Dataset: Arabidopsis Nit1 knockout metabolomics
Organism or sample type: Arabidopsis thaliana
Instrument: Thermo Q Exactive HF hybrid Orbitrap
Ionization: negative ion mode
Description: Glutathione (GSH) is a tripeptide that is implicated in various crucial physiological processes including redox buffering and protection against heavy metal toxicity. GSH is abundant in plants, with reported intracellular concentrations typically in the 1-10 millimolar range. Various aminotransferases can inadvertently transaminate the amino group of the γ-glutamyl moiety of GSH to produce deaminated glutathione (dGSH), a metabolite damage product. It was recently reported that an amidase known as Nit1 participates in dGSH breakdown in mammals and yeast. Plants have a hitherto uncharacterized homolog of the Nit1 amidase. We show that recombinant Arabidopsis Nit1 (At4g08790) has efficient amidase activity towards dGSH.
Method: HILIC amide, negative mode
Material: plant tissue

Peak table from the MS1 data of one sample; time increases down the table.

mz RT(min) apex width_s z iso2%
219.0508 7.66 3.5e5 3 - -
202.0176 7.66 2.5e5 3 - -
149.5460 7.66 2.4e5 3 - -
191.0191 7.66 3.3e6 3 1 -
188.0558 7.66 3.1e6 5 - -
129.0183 7.66 2.5e6 4 1 -
215.0324 7.66 2.5e6 3 - -
195.0327 7.66 2.1e6 4 1 -
133.0656 7.66 2.0e6 4 - -
160.0607 7.66 1.6e6 4 - -
239.0594 7.66 1.5e6 6 - -
295.0672 7.66 1.4e6 3 - -
193.0348 7.66 1.4e6 3 - -
72.9918 7.66 1.4e6 3 - -
447.1723 7.66 1.2e6 3 1 -
253.0565 7.66 1.1e6 3 - -
193.0711 7.66 1.1e6 3 - -
145.0133 7.66 1.1e6 4 - -
113.0345 7.66 1.1e6 3 - -
173.0447 7.66 9.0e5 5 - -
174.0162 7.66 9.0e5 3 - -
158.0451 7.66 8.9e5 5 - -
144.0293 7.66 8.2e5 3 - -
142.0499 7.66 7.5e5 4 - -
120.9954 7.66 7.2e5 3 - -
238.0356 7.66 7.0e5 3 - -
177.0760 7.66 6.4e5 5 - -
403.1457 7.66 6.2e5 3 - -
167.0201 7.66 5.4e5 4 - -
204.0872 7.66 2.8e5 4 - -
124.0063 7.66 2.5e5 3 - -
131.0532 7.66 2.4e5 4 - -
401.1123 7.66 2.4e5 4 - -
325.0777 7.67 8.2e5 3 - -
122.0237 7.67 6.9e5 2 - -
341.0728 7.67 5.5e5 4 - -
165.0395 7.67 3.7e5 6 - -
365.0854 7.67 3.0e5 2 - -
126.0186 7.67 2.9e5 3 - -
185.0214 7.68 3.2e6 3 - -
338.1096 7.68 1.6e6 3 1 -
162.0397 7.68 8.7e5 1 - -
360.1139 7.68 7.3e5 2 - -
194.0485 7.68 3.6e5 3 - -
371.1197 7.68 2.9e5 5 - -
315.0936 7.69 3.0e6 3 - -
234.0230 7.69 2.1e6 3 1 -
177.0398 7.69 1.7e6 4 - -
245.0433 7.69 1.5e6 2 - -
146.9650 7.69 1.4e6 2 - -
299.0984 7.69 1.1e6 6 - -
283.0672 7.69 1.1e6 2 - -
389.1305 7.69 1.0e6 2 - -
373.1355 7.69 1.0e6 2 - -
267.0546 7.69 9.1e5 8 - -
321.0812 7.69 6.6e5 4 - -
189.9964 7.69 6.0e5 3 - -
233.0798 7.69 5.9e5 2 2 -
395.0965 7.69 4.6e5 2 - -
201.0876 7.69 4.4e5 2 - -
247.0403 7.69 4.4e5 2 - -
159.0291 7.69 3.4e5 4 - -
260.0026 7.69 3.2e5 2 - -
316.0880 7.69 3.1e5 2 - -
132.0291 7.69 3.0e5 4 - -
510.1923 7.69 2.8e5 2 - -
253.0930 7.69 2.7e5 3 - -
239.0772 7.69 2.5e5 4 - -
345.1042 7.69 2.4e5 1 - -
302.0731 7.69 1.3e6 3 - -
467.1674 7.69 8.2e5 2 - -
254.0154 7.69 5.9e5 3 - -
222.9833 7.69 3.6e5 8 - -
129.9746 7.69 2.8e5 3 - -
133.0400 7.70 6.5e5 3 - -
133.0068 7.70 5.6e5 3 - -
309.0468 7.70 5.4e5 2 - -
119.0339 7.71 1.9e6 3 - -
101.0233 7.71 1.4e6 3 - -
132.9848 7.71 9.0e5 2 - -
133.0072 7.71 8.6e5 2 - -
91.0024 7.72 1.9e6 6 - -
382.1008 7.72 4.9e5 2 1 -
132.0657 7.72 1.1e6 3 1 -
309.1194 7.72 1.1e6 5 1 -
133.0419 7.73 7.0e5 4 1 -
217.9915 7.75 1.5e6 16 1 -
132.9857 7.75 7.2e5 4 - -
203.0668 7.75 3.6e5 2 - -
215.0194 7.75 3.1e5 4 - -
133.0170 7.75 1.3e6 3 - -
133.0189 7.75 7.0e5 10 - -
289.0180 7.75 6.4e5 5 - -
154.9977 7.75 5.2e5 4 - -
260.0236 7.75 4.8e5 2 1 -
103.0025 7.75 4.3e5 3 - -
277.0202 7.75 2.4e5 4 - -
176.0016 7.77 2.5e5 2 - -
88.0390 7.78 3.4e5 2 - -
103.0025 7.79 5.7e5 2 1 -
88.0392 7.79 1.0e6 2 - -
105.0181 7.79 6.9e5 8 - -
349.0891 7.79 3.3e5 2 - -
380.0837 7.79 3.2e5 2 - -
119.0338 7.80 3.5e6 5 1 1
205.0349 7.80 2.9e6 4 1 1
133.0402 7.82 6.2e5 2 1 -
287.0345 7.82 5.2e5 2 1 -
252.0548 7.82 4.0e5 2 - -
261.0730 7.82 3.9e5 2 - -
162.0222 7.83 5.9e5 2 - -
343.1248 7.83 5.1e5 3 1 -
360.1151 7.83 3.8e5 3 1 -
297.1192 7.83 3.7e5 3 1 -
247.0571 7.83 2.6e5 2 - -
133.0493 7.85 7.8e5 2 - -
193.0349 7.86 3.5e5 4 - -
254.0671 7.86 2.8e5 2 - -
119.0339 7.86 1.1e6 3 - -
91.0024 7.87 2.0e6 7 - -
173.0084 7.87 7.7e5 2 1 -
175.0604 7.88 2.6e6 4 1 -
133.0493 7.88 1.5e6 2 1 -
353.0994 7.88 4.4e5 2 1 -
174.0400 7.89 2.9e6 4 1 -
133.0399 7.89 6.0e5 4 - -
237.0913 7.89 5.4e5 2 - -
506.1522 7.89 3.3e5 3 1 -
523.1423 7.89 3.2e5 2 - -
594.1686 7.89 2.9e5 2 1 -
337.0779 7.89 6.3e5 2 1 -
245.1143 7.89 3.4e5 3 - -
115.0390 7.89 2.4e5 4 - -
281.0880 7.90 4.9e5 3 1 -
337.0447 7.90 2.9e5 3 - -
155.0453 7.91 3.6e5 2 - -
201.0512 7.92 7.0e5 3 1 -
144.0293 7.93 6.5e5 4 - -
159.0766 7.94 1.2e6 3 1 -
89.0232 7.94 1.0e6 4 - -
373.1000 7.94 2.7e5 3 - -
91.0579 7.95 7.3e5 2 - -
179.0013 7.96 3.3e6 8 1 -
88.0391 7.96 3.2e6 2 1 -
252.0548 7.96 1.4e6 2 1 -
193.0712 7.96 1.2e6 9 - -
294.0446 7.96 1.0e6 7 - -
246.0078 7.96 3.6e5 2 - -
329.0882 7.96 2.4e5 2 - -
360.1147 7.96 2.4e5 4 - -
131.1595 7.96 2.4e5 4 - -
130.0500 7.97 3.5e6 3 1 -
163.0603 7.97 3.2e6 3 1 -
89.0232 7.97 2.2e6 3 - -
146.9650 7.97 1.1e6 7 - -
239.0594 7.97 6.0e5 5 - -
227.9972 7.97 4.0e5 3 - -
345.1040 7.97 3.2e5 3 - -
198.0379 7.97 2.9e5 2 - -
221.0665 7.97 2.7e5 3 - -
207.0507 7.98 3.4e6 4 1 15
287.0524 7.98 2.7e6 2 1 -
417.0793 7.98 1.7e6 2 1 -
188.0559 7.98 1.1e6 3 1 -
419.1412 7.98 1.1e6 5 1 -
111.0188 7.98 1.0e6 2 - -
245.0303 7.98 7.3e5 7 - -
117.0182 7.98 4.7e5 6 - -
277.0544 7.98 4.1e5 6 - -
215.1146 7.98 3.6e5 2 - -
249.0616 7.98 3.1e5 5 - -
205.0713 7.98 3.1e5 5 - -
254.0154 7.98 3.1e5 5 - -
85.0281 7.98 3.0e5 3 - -
359.1197 7.98 2.9e5 3 - -
375.1145 7.98 2.8e5 7 - -
158.0451 7.98 2.8e5 3 - -
88.0392 7.99 3.6e6 3 1 -
303.0723 7.99 3.2e6 2 1 -
232.0823 7.99 2.9e5 2 - -
366.0680 8.00 5.7e5 2 - -
371.0598 8.00 2.4e5 2 - -
160.0606 8.01 8.0e5 2 - -
131.0452 8.01 5.0e5 2 - -
174.0512 8.01 4.0e5 2 - -
449.1516 8.01 3.4e5 8 - -
365.0703 8.01 2.4e5 4 - -
91.0024 8.03 1.9e6 3 - -
146.0813 8.04 8.1e5 2 1 -
493.1780 8.04 6.6e5 2 1 -
159.0766 8.04 6.1e5 3 1 -
346.0993 8.05 1.8e6 3 1 -
341.0912 8.05 3.5e5 3 1 -
78.9577 8.05 3.4e5 1 - -
251.0773 8.05 3.3e5 3 - -
329.1092 8.06 2.4e6 3 1 3
283.1036 8.06 2.0e6 3 1 -
112.9848 8.06 5.8e5 3 - -
348.0873 8.06 4.7e5 3 1 -
395.0962 8.07 2.8e6 3 1 6
419.0471 8.07 3.4e5 8 - -
183.9736 8.07 3.3e5 3 - -
96.9588 8.07 2.6e5 2 - -
302.0731 8.07 1.1e6 4 - -
351.0700 8.08 2.2e6 3 1 -
239.0771 8.08 1.0e6 3 1 -
318.0944 8.08 4.2e5 2 - -
450.1555 8.08 3.5e5 3 - -
222.9775 8.09 3.0e6 4 1 -
78.9577 8.09 2.8e6 3 - -
310.0571 8.09 1.9e6 2 1 -
225.0038 8.09 9.6e5 10 1 -
190.9509 8.09 6.0e5 4 - -
255.0003 8.09 4.5e5 7 1 -
210.9100 8.09 4.4e5 6 - -
266.0672 8.09 4.2e5 2 - -
356.9526 8.10 6.3e5 4 - -
278.0519 8.11 4.2e5 4 - -
278.0341 8.11 3.2e5 2 1 -
234.0440 8.11 2.9e5 3 - -
192.0225 8.11 2.5e5 7 - -
260.9338 8.11 2.4e5 5 - -
78.9577 8.12 2.6e6 3 - -
119.0531 8.12 1.7e6 1 1 -
74.0234 8.12 1.4e6 1 - -
250.0391 8.12 1.4e6 6 1 -
129.0183 8.12 1.2e6 5 - -
233.0776 8.12 4.0e5 2 - -
291.0484 8.12 3.5e5 5 1 -
295.1035 8.13 2.1e6 3 1 -
133.0073 8.13 8.1e5 6 - -
244.9597 8.13 7.0e5 5 - -
195.9623 8.13 5.4e5 7 - -
419.1409 8.13 4.9e5 3 - -
252.0255 8.13 4.7e5 3 - -
407.0963 8.13 4.6e5 5 - -
193.0348 8.13 4.4e5 3 - -
285.0858 8.13 4.4e5 2 - -
269.0703 8.13 4.3e5 7 - -
375.1147 8.13 3.4e5 2 - -
307.0605 8.13 3.3e5 5 - -
186.0376 8.13 3.0e5 6 - -
253.0387 8.13 3.0e5 7 - -
423.0914 8.13 2.5e5 6 - -
133.0399 8.14 7.4e5 4 - -
230.0433 8.14 5.5e5 3 - -
259.0913 8.14 5.0e5 3 - -
204.0872 8.14 4.7e5 3 - -
72.0078 8.14 4.2e5 3 - -
389.1304 8.14 4.2e5 4 - -
248.0234 8.14 2.9e5 6 - -
271.0098 8.14 2.7e5 3 - -
345.1040 8.14 2.4e5 3 - -
74.0234 8.14 3.0e6 2 - -
133.0166 8.14 1.5e6 2 - -
320.0542 8.14 1.1e6 2 - -
160.0606 8.14 9.1e5 2 - -
132.9844 8.14 8.1e5 3 - -
289.0204 8.14 2.4e5 4 - -
235.0458 8.15 3.5e6 7 1 -
160.0243 8.15 2.4e6 2 - -
370.0993 8.15 1.4e6 2 1 -
321.0587 8.15 1.1e6 5 - -
215.0228 8.15 9.6e5 2 - -
131.0339 8.15 8.8e5 7 - -
272.0181 8.15 7.7e5 2 - -
347.0385 8.15 7.1e5 5 1 -
304.0342 8.15 6.1e5 2 - -
103.0025 8.15 5.3e5 12 - -
203.1033 8.15 4.7e5 2 - -
395.1196 8.15 4.7e5 3 - -
568.0843 8.15 4.5e5 2 - -
204.0509 8.15 4.5e5 2 - -
340.0887 8.15 4.3e5 2 - -
319.0309 8.15 4.0e5 10 - -
326.0731 8.15 3.4e5 2 - -
351.1298 8.15 2.8e5 3 - -
111.0076 8.15 2.8e5 8 - -
345.0168 8.15 2.4e5 1 - -
101.0232 8.17 1.9e6 4 - -
94.9796 8.17 5.8e5 1 - -
205.0350 8.17 5.4e5 3 - -
286.0570 8.17 3.0e5 3 - -
138.9696 8.18 3.7e6 2 - -
243.0622 8.19 1.2e6 5 1 -
89.0231 8.19 7.8e5 2 - -
133.0397 8.19 3.5e5 4 - -
377.0493 8.19 2.8e5 5 - -
110.9841 8.20 2.1e6 6 - -
265.0566 8.20 3.5e5 3 - -
245.0303 8.21 9.7e5 3 1 -
217.9915 8.21 4.3e5 6 - -
132.0656 8.22 3.6e6 3 1 -
124.0063 8.22 2.7e6 2 - -
166.0171 8.22 1.9e6 2 1 -
231.0985 8.22 1.7e6 3 1 -
237.0073 8.22 4.5e5 8 - -
312.0952 8.23 1.7e6 5 1 -
344.0403 8.23 4.8e5 3 - -
224.0773 8.23 4.3e5 5 1 -
213.0781 8.23 3.4e5 12 - -
160.0606 8.24 2.6e6 3 1 -
91.0024 8.24 1.9e6 8 1 -
256.0827 8.24 5.4e5 3 - -
204.0509 8.24 4.5e5 2 - -
232.0461 8.24 2.9e5 3 - -
188.0558 8.25 2.0e6 3 1 -
300.0726 8.25 7.0e5 3 1 -
335.0260 8.25 6.6e5 7 - -
271.0686 8.25 4.7e5 3 - -
122.0237 8.25 2.8e5 3 - -
255.0545 8.27 3.5e6 3 1 4
74.0234 8.27 3.1e6 1 - -
207.0506 8.27 3.1e6 3 1 8
163.0604 8.27 2.6e6 2 1 -
89.0232 8.27 2.0e6 5 1 -
71.0125 8.27 1.9e6 4 - -
353.0364 8.27 1.5e6 9 - -
202.0352 8.27 1.3e6 5 1 -
146.9650 8.27 1.1e6 3 - -
174.0401 8.27 1.0e6 3 1 -
175.0240 8.27 9.3e5 4 - -
402.0893 8.27 8.9e5 2 - -
237.0438 8.27 7.5e5 4 - -
72.9917 8.27 6.8e5 4 - -
220.0460 8.27 6.6e5 2 1 -
163.0240 8.27 6.0e5 5 - -
265.0389 8.27 4.6e5 3 - -
119.0338 8.27 4.3e5 4 - -
254.0154 8.27 4.3e5 3 - -
117.0182 8.27 3.6e5 3 - -
291.0473 8.27 3.5e5 6 - -
339.0933 8.27 2.6e5 3 - -
96.9684 8.27 2.6e5 3 - -
158.0451 8.27 2.4e5 3 - -
132.5913 8.27 2.4e5 4 - -
193.0348 8.27 1.6e6 4 1 -
131.0339 8.27 1.4e6 7 - -
290.0884 8.27 1.1e6 3 1 -
105.0181 8.27 6.0e5 3 - -
376.1099 8.27 4.0e5 2 - -
375.0908 8.27 3.7e5 5 - -
233.0236 8.27 3.6e5 3 - -
236.0888 8.27 3.6e5 2 - -
219.0618 8.27 3.3e5 1 - -
241.0804 8.27 3.2e5 2 - -
239.0594 8.27 3.2e5 3 - -
248.9219 8.27 2.6e5 4 - -
75.0074 8.27 2.6e5 2 - -
154.9976 8.27 2.6e5 3 - -
258.0707 8.27 2.4e5 2 - -
245.0780 8.28 3.5e5 2 - -
374.0942 8.28 2.5e5 3 - -
220.0646 8.29 2.5e5 2 - -
453.1019 8.30 2.4e6 5 1 35
515.2096 8.30 1.2e6 2 1 -
245.1142 8.30 7.0e5 2 - -
232.9311 8.30 6.9e5 8 1 -
460.1674 8.30 3.8e5 4 - -
317.0153 8.30 2.9e5 10 - -
303.1200 8.30 2.7e5 2 - -
471.0762 8.30 2.7e5 5 - -
74.0234 8.30 1.9e6 2 - -
187.9412 8.30 1.6e6 10 - -
508.1603 8.30 1.2e6 4 - -
515.1623 8.30 8.9e5 3 1 -
607.1748 8.30 6.8e5 2 - -
431.1042 8.30 5.5e5 4 - -
378.0895 8.30 5.1e5 4 - -
513.1460 8.30 3.7e5 5 - -
550.1717 8.30 2.6e5 4 - -
477.1484 8.32 1.3e6 4 1 -
281.0880 8.32 9.9e5 3 - -
96.7804 8.32 6.3e5 3 - -
623.2051 8.32 5.7e5 3 1 -
85.2770 8.32 4.3e5 3 - -
505.1780 8.32 3.2e5 4 - -
101.0279 8.32 2.8e5 4 - -
85.2786 8.32 2.4e5 3 - -
188.9412 8.32 2.4e5 6 - -
377.0858 8.33 3.5e6 5 - -
491.1622 8.33 2.3e6 4 1 -
521.1728 8.33 1.5e6 4 1 -
96.7784 8.33 1.2e6 3 - -
379.0826 8.33 1.0e6 5 - -
160.0606 8.33 1.0e6 1 - -
321.0829 8.33 8.5e5 7 1 -
549.1679 8.33 7.9e5 5 - -
101.0259 8.33 5.5e5 4 - -
61.9862 8.33 4.8e5 4 - -
415.1097 8.33 3.4e5 3 - -
509.1621 8.33 3.4e5 4 - -
729.2321 8.33 3.3e5 3 1 -
303.0724 8.33 2.7e5 3 - -
553.1885 8.33 2.5e5 4 - -
89.0228 8.34 1.0e6 2 - -
229.9370 8.34 3.1e5 8 - -
160.0606 8.34 2.8e6 2 1 -
502.1783 8.34 1.7e6 2 1 -
311.0986 8.34 1.6e6 3 1 -
